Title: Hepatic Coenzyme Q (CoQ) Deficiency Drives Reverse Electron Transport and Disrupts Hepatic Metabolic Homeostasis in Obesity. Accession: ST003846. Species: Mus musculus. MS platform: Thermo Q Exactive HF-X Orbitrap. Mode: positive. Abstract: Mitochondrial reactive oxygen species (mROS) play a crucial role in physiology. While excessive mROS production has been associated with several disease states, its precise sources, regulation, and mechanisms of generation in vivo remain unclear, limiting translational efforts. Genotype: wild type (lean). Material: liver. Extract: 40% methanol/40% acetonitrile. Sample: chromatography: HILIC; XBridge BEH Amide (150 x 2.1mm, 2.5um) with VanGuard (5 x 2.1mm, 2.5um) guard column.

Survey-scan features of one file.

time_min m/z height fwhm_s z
1.34 820.526 6.9e4 10 -
1.34 139.972 5.5e4 16 -
1.36 97.992 2.2e5 16 -
1.36 185.022 2.2e5 11 -
1.36 221.053 2.1e5 9 -
1.36 296.957 2.0e5 13 -
1.36 432.280 2.0e5 7 -
1.36 282.014 1.4e5 6 -
1.36 420.971 1.4e5 11 -
1.36 321.131 1.3e5 14 -
1.36 142.035 1.2e5 15 -
1.36 414.954 1.2e5 6 -
1.36 389.258 1.2e5 10 -
1.36 496.957 1.1e5 10 -
1.36 316.002 9.6e4 14 -
1.36 248.063 9.5e4 17 -
1.36 299.971 8.6e4 15 -
1.36 280.926 6.3e4 10 -
1.36 96.958 5.7e4 29 -
1.38 112.979 2.1e5 15 -
1.38 817.626 1.9e5 20 -
1.38 840.622 1.7e5 10 1
1.38 184.046 1.2e5 13 -
1.38 140.997 8.9e4 14 -
1.38 325.062 8.3e4 22 -
1.38 219.018 6.3e4 9 -
1.38 837.548 5.4e4 10 -
1.40 166.052 9.0e4 15 -
1.40 808.514 8.9e4 10 -
1.40 126.022 7.7e4 10 -
1.40 423.263 7.3e4 13 -
1.40 877.563 6.9e4 13 -
1.40 774.600 6.9e4 20 -
1.40 220.103 6.2e4 12 -
1.40 418.071 6.0e4 8 -
1.40 139.988 5.5e4 26 -
1.40 369.352 5.3e4 10 -
1.40 812.544 5.0e4 17 -
1.42 506.109 2.0e5 15 1
1.42 800.616 1.2e5 17 1
1.42 627.535 1.2e5 10 -
1.42 844.654 1.0e5 42 -
1.42 539.111 9.5e4 22 -
1.42 167.049 8.0e4 15 -
1.42 524.120 7.6e4 14 -
1.42 902.576 7.5e4 6 -
1.42 102.969 6.7e4 12 -
1.42 221.162 6.6e4 14 -
1.42 204.016 6.6e4 18 -
1.42 749.532 5.2e4 9 -
1.42 615.496 4.9e4 19 -
1.42 167.044 4.5e4 11 -
1.45 836.544 1.1e5 19 -
1.45 842.637 9.0e4 9 -
1.45 865.626 7.8e4 20 -
1.45 839.635 7.3e4 11 -
1.45 172.944 6.5e4 14 -
1.45 537.114 5.8e4 14 -
1.45 164.053 5.0e4 9 -
1.45 247.069 4.4e4 8 -
1.47 214.954 1.6e5 5 -
1.47 243.093 1.6e5 13 -
1.47 638.572 1.1e5 11 1
1.47 159.970 1.1e5 11 -
1.47 116.986 1.1e5 11 -
1.47 241.082 9.1e4 29 -
1.47 399.770 8.3e4 13 -
1.47 331.027 6.9e4 19 -
1.47 99.979 6.8e4 6 -
1.47 225.083 5.5e4 7 -
1.47 541.110 4.2e4 13 -
1.47 177.047 3.1e4 11 -
1.49 508.107 1.4e5 14 -
1.49 637.560 1.0e5 18 -
1.49 237.966 7.4e4 13 -
1.49 328.205 6.0e4 15 -
1.49 608.525 5.7e4 16 -
1.49 613.560 5.3e4 13 -
1.49 819.642 4.4e4 14 -
1.49 829.615 4.3e4 10 -
1.49 184.971 3.8e4 15 -
1.49 417.963 3.3e4 17 -
1.51 326.057 2.1e5 25 -
1.51 813.685 5.0e4 15 -
1.51 820.492 4.0e4 10 -
1.51 88.022 3.8e4 16 -
1.53 138.968 2.0e5 25 -
1.53 796.526 9.9e4 29 -
1.53 179.995 7.7e4 26 -
1.53 612.556 7.0e4 18 -
1.53 825.620 5.7e4 13 -
1.55 868.654 5.7e4 27 -
1.55 174.128 2.3e4 20 -
1.57 429.981 4.6e4 13 -
1.57 239.010 3.3e4 8 -
1.59 431.979 7.1e4 19 -
1.59 841.626 6.1e4 6 -
1.59 265.887 5.4e4 15 -
1.59 845.657 4.7e4 35 -
1.59 225.208 4.2e4 21 -
1.59 176.983 3.4e4 17 -
1.59 202.994 2.5e4 6 -
1.62 700.628 6.7e4 14 -
1.64 101.116 1.8e4 12 -
1.66 87.045 4.3e4 16 -
1.66 414.990 3.8e4 18 -
1.66 100.076 1.5e4 11 -
1.68 204.940 7.0e4 13 -
1.68 749.532 2.7e4 9 -
1.68 237.164 2.6e4 11 -
1.70 786.506 5.2e4 12 1
1.70 892.654 4.7e4 17 -
1.70 267.968 3.3e4 8 -
1.70 869.658 2.9e4 17 -
1.70 102.128 2.9e4 9 -
1.70 118.087 2.1e4 12 -
1.70 90.092 1.6e4 8 -
1.72 741.655 2.5e4 11 -
1.72 403.233 2.1e4 7 -
1.72 141.139 1.5e4 8 -
1.74 243.079 3.4e4 11 -
1.74 798.541 2.0e4 11 -
1.74 187.999 1.7e4 7 -
1.77 254.071 1.1e5 16 -
1.77 358.368 8.4e4 11 1
1.77 274.941 3.7e4 11 -
1.77 195.057 3.3e4 17 -
1.77 420.332 3.1e4 17 -
1.77 210.899 2.8e4 12 -
1.77 365.086 2.7e4 11 -
1.77 273.167 2.6e4 7 -
1.77 168.946 2.6e4 13 -
1.77 193.131 2.2e4 11 -
1.77 111.040 1.9e4 6 -
1.79 186.009 2.1e5 12 -
1.79 371.316 9.9e4 18 1
1.79 240.056 4.2e4 22 -
1.79 167.154 2.4e4 12 -
1.79 215.126 1.9e4 9 -
1.84 298.097 1.2e5 5 -
1.84 822.566 8.6e4 7 -
1.84 796.622 6.0e4 9 -
1.86 820.584 2.1e5 5 1
1.86 754.539 1.9e5 5 1
1.86 828.612 1.7e5 5 1
1.86 738.507 1.7e5 5 1
1.86 794.605 1.7e5 5 1
1.86 731.607 1.7e5 5 1
1.86 778.537 1.7e5 6 1
1.86 838.634 1.6e5 6 -
1.86 839.636 1.6e5 6 -
1.86 902.576 1.4e5 8 -
1.86 862.632 1.4e5 5 1
1.86 854.627 1.4e5 5 1
1.86 398.762 1.4e5 9 -
1.86 854.570 1.3e5 8 -
1.86 724.528 1.2e5 9 -
1.86 856.643 1.1e5 8 -
1.86 758.949 1.1e5 8 -
1.86 824.618 1.1e5 5 1
1.86 826.595 1.1e5 4 -
1.86 762.507 1.1e5 5 1
1.86 750.544 9.3e4 6 -
1.86 104.107 9.1e4 18 -
1.86 125.000 8.7e4 6 -
1.86 748.529 8.1e4 8 -
1.86 415.135 8.0e4 5 -
1.86 788.522 7.7e4 5 -
1.86 818.569 7.7e4 6 -
1.86 714.508 7.5e4 10 -
1.86 852.560 7.5e4 5 -
1.86 788.544 7.1e4 6 -
1.86 860.617 6.9e4 5 -
1.86 752.560 6.7e4 7 1
1.86 139.123 6.6e4 8 -
1.86 776.559 6.3e4 9 -
1.86 848.616 4.6e4 10 -
1.86 97.077 4.6e4 6 -
1.86 86.097 4.3e4 26 -
1.86 880.590 3.7e4 7 -
1.86 80.050 3.2e4 12 -
1.86 280.954 3.0e4 27 -
1.86 122.097 2.4e4 17 -
1.88 250.093 2.0e5 4 -
1.88 887.565 1.1e5 9 1
1.88 237.106 1.1e5 7 -
1.88 531.310 7.3e4 4 -
1.88 799.669 5.9e4 7 -
1.88 720.590 4.9e4 9 -
1.88 862.553 4.6e4 7 -
1.88 820.492 4.6e4 5 -
1.88 928.591 2.8e4 12 -
1.90 787.669 1.8e5 5 1
1.90 516.299 1.5e5 10 -
1.90 818.639 1.0e5 11 -
1.90 321.131 8.7e4 43 -
1.90 284.207 5.6e4 43 -
1.92 361.274 1.0e5 4 -
1.92 526.314 9.3e4 4 -
1.92 864.622 8.2e4 10 -
1.92 400.116 7.3e4 9 -
1.92 840.623 6.8e4 11 -
1.92 480.278 6.1e4 10 -
1.92 274.975 5.4e4 101 -
1.92 842.639 3.8e4 6 -
1.92 316.002 3.0e4 14 -
1.92 909.546 3.0e4 6 -
1.92 328.233 2.7e4 34 -
1.92 127.013 2.6e4 30 -
1.94 124.025 1.3e5 52 -
1.94 256.965 9.6e4 58 -
1.94 621.303 8.4e4 5 -
1.94 437.236 2.8e4 6 -
1.94 892.655 2.6e4 8 -
1.94 327.032 2.4e4 19 -
1.94 824.557 2.1e4 6 -
1.96 288.217 1.8e5 5 -
1.96 534.329 9.7e4 11 -
1.96 185.959 5.9e4 23 -
1.96 168.113 4.2e4 4 -
1.96 341.228 3.0e4 20 -
1.96 200.005 2.4e4 21 -
1.96 222.055 2.4e4 45 -
1.96 223.009 2.2e4 42 -
1.96 104.959 1.7e4 32 -
1.98 583.325 1.1e5 5 -
1.98 218.034 1.1e5 46 -
1.98 139.018 5.5e4 71 -
1.98 255.981 4.6e4 28 -
1.98 140.997 2.4e4 21 -
1.98 102.969 2.3e4 143 -
1.98 299.970 1.8e4 40 -
1.98 162.969 1.6e4 37 -
2.00 177.981 1.9e4 21 -
2.00 195.018 1.6e4 131 -
2.03 233.035 2.1e5 7 -
2.03 130.086 1.5e5 7 -
2.03 235.033 8.6e4 7 -
2.03 321.967 2.2e4 6 -
2.05 175.048 2.0e5 6 -
2.05 153.066 1.7e5 6 -
2.05 623.349 8.1e4 4 -
2.05 297.202 6.8e4 22 -
2.05 439.262 2.8e4 7 -
2.05 232.170 1.5e4 83 -
2.08 142.035 1.0e5 142 1
2.08 169.059 7.1e4 6 -
2.10 277.105 1.5e5 49 -
2.10 621.333 8.2e4 6 -
2.10 597.333 8.1e4 4 -
2.10 175.985 3.9e4 94 -
2.10 378.960 3.9e4 25 -
2.10 393.298 3.6e4 42 -
2.10 247.004 3.4e4 45 -
2.10 176.983 3.1e4 23 -
2.10 187.957 2.9e4 36 -
2.10 172.944 2.0e4 19 -
2.10 181.974 2.0e4 19 -
2.10 196.154 1.9e4 15 -
2.10 344.880 1.8e4 13 -
2.10 279.942 1.6e4 7 -
2.10 261.905 1.5e4 10 -
2.10 137.984 1.5e4 17 -
2.12 138.968 1.5e5 24 -
2.12 131.962 9.3e4 45 -
2.12 162.929 5.7e4 21 -
2.12 362.929 4.0e4 22 -
2.12 320.918 3.4e4 17 -
2.12 184.046 2.1e4 43 -
2.12 280.926 1.9e4 17 -
2.12 377.849 1.7e4 10 -
2.12 321.952 1.5e4 15 -
2.14 164.007 6.6e4 13 -
2.14 159.016 6.4e4 145 -
2.14 133.960 4.4e4 40 -
2.14 252.940 4.1e4 15 -
2.14 194.886 2.2e4 17 -
2.14 145.014 1.8e4 32 -
2.14 238.915 1.7e4 14 -
2.16 220.971 1.8e5 24 -
2.16 162.009 1.4e5 13 -
2.16 177.007 9.2e4 141 -
2.16 96.958 4.7e4 21 -
2.16 286.918 3.7e4 13 -
2.16 426.988 3.2e4 21 -
2.16 288.916 3.0e4 13 -
2.16 183.025 2.5e4 139 -
2.16 259.907 2.0e4 7 -
2.16 116.107 1.5e4 74 -
2.19 302.974 9.4e4 23 -
2.19 240.181 8.2e4 26 -
2.19 296.957 6.3e4 27 -
2.19 267.968 5.3e4 13 -
2.19 253.176 4.0e4 23 -
2.19 182.026 2.4e4 25 -
2.19 187.999 2.4e4 38 -
2.19 279.116 2.4e4 7 -
2.19 156.979 2.2e4 21 -
2.19 386.890 2.0e4 13 -
2.19 402.921 1.7e4 14 -
2.19 413.147 1.5e4 6 -
2.21 280.202 3.9e4 10 -
2.24 514.301 7.9e4 6 -
2.24 178.123 7.8e4 39 -
2.24 416.112 5.0e4 11 -
2.24 148.982 4.7e4 7 -
2.24 202.108 3.2e4 6 -
2.24 167.154 2.8e4 69 -
2.24 86.061 2.1e4 11 -
2.24 307.161 1.7e4 92 -
2.26 154.098 7.7e4 7 -
2.26 138.979 4.5e4 10 -
2.26 540.099 2.3e4 7 -
2.26 81.045 2.3e4 10 -
2.28 159.019 1.1e5 5 -
2.28 180.990 7.1e4 8 -
2.28 140.013 6.7e4 5 -
2.28 350.187 5.5e4 95 -
2.28 365.157 4.9e4 39 -
2.28 534.082 4.9e4 8 -
2.28 512.100 4.8e4 8 -
2.28 316.997 4.3e4 7 -
2.28 181.001 4.2e4 7 -
2.28 512.111 3.9e4 5 -
2.28 184.057 3.2e4 5 -
2.28 218.007 2.5e4 5 -
2.28 156.113 2.3e4 29 -
2.28 228.048 2.2e4 5 -
2.28 265.116 2.2e4 25 -
2.28 480.077 2.1e4 8 -
2.28 449.337 2.0e4 28 -
2.28 323.014 1.7e4 5 -
2.28 616.084 1.6e4 5 -
2.31 252.079 2.0e5 8 1
2.31 262.993 6.0e4 10 -
2.31 220.982 2.6e4 10 -
2.31 492.071 2.2e4 5 -
2.31 493.105 1.7e4 5 -
2.33 218.139 7.0e4 10 -
2.33 204.951 4.1e4 10 -
2.33 303.945 3.1e4 19 -
2.33 305.943 2.5e4 22 -
2.35 267.968 1.0e5 9 -
2.35 324.846 5.6e4 28 -
2.35 256.070 5.0e4 55 -
2.35 322.848 4.5e4 27 -
2.35 188.176 2.8e4 38 -
2.35 242.054 1.9e4 29 -
2.35 203.035 1.9e4 6 -
2.35 154.947 1.5e4 24 -
2.38 162.009 1.6e5 9 -
2.38 269.966 7.4e4 9 -
2.38 296.957 6.7e4 14 -
2.38 276.940 6.1e4 11 -
2.38 274.941 5.9e4 11 -
2.38 210.899 5.1e4 28 -
2.38 250.941 5.0e4 11 -
2.38 268.893 4.3e4 11 -
2.38 252.940 4.2e4 9 -
2.38 378.960 3.7e4 14 -
2.38 253.176 3.4e4 18 -
2.38 152.949 3.3e4 22 -
2.38 226.988 2.9e4 15 -
2.38 274.910 2.9e4 7 -
2.38 326.935 2.5e4 10 -
2.38 147.978 2.1e4 29 -
2.38 162.993 2.0e4 22 -
2.38 350.896 1.9e4 9 -
2.40 430.126 1.3e5 9 1
2.40 204.940 1.0e5 34 -
2.40 268.998 1.0e5 21 -
2.40 202.922 9.9e4 12 -
2.40 237.911 9.2e4 10 1
2.40 244.932 7.9e4 12 -
2.40 286.943 6.4e4 11 -
2.40 162.929 6.2e4 11 -
2.40 164.007 6.1e4 9 -
2.40 212.897 5.8e4 9 -
2.40 168.946 5.0e4 10 -
2.40 225.208 5.0e4 45 -
2.40 310.904 4.2e4 10 -
2.40 192.888 2.6e4 10 -
2.40 139.972 2.3e4 52 -
2.40 368.946 2.3e4 11 -
2.40 344.880 1.9e4 6 -
2.40 278.908 1.9e4 7 -
2.40 138.993 1.9e4 6 -
2.40 171.993 1.8e4 28 -
2.40 377.849 1.8e4 9 -
2.40 181.974 1.7e4 14 -
2.40 290.914 1.7e4 7 -
2.40 271.964 1.7e4 7 -
2.40 172.944 1.6e4 12 -
2.42 220.971 1.9e5 12 -
2.42 344.985 1.5e5 19 -
2.42 286.918 4.3e4 9 -
2.42 288.916 4.3e4 7 -
2.42 320.918 3.1e4 9 -
2.42 326.844 2.7e4 28 -
2.42 280.926 2.1e4 11 -
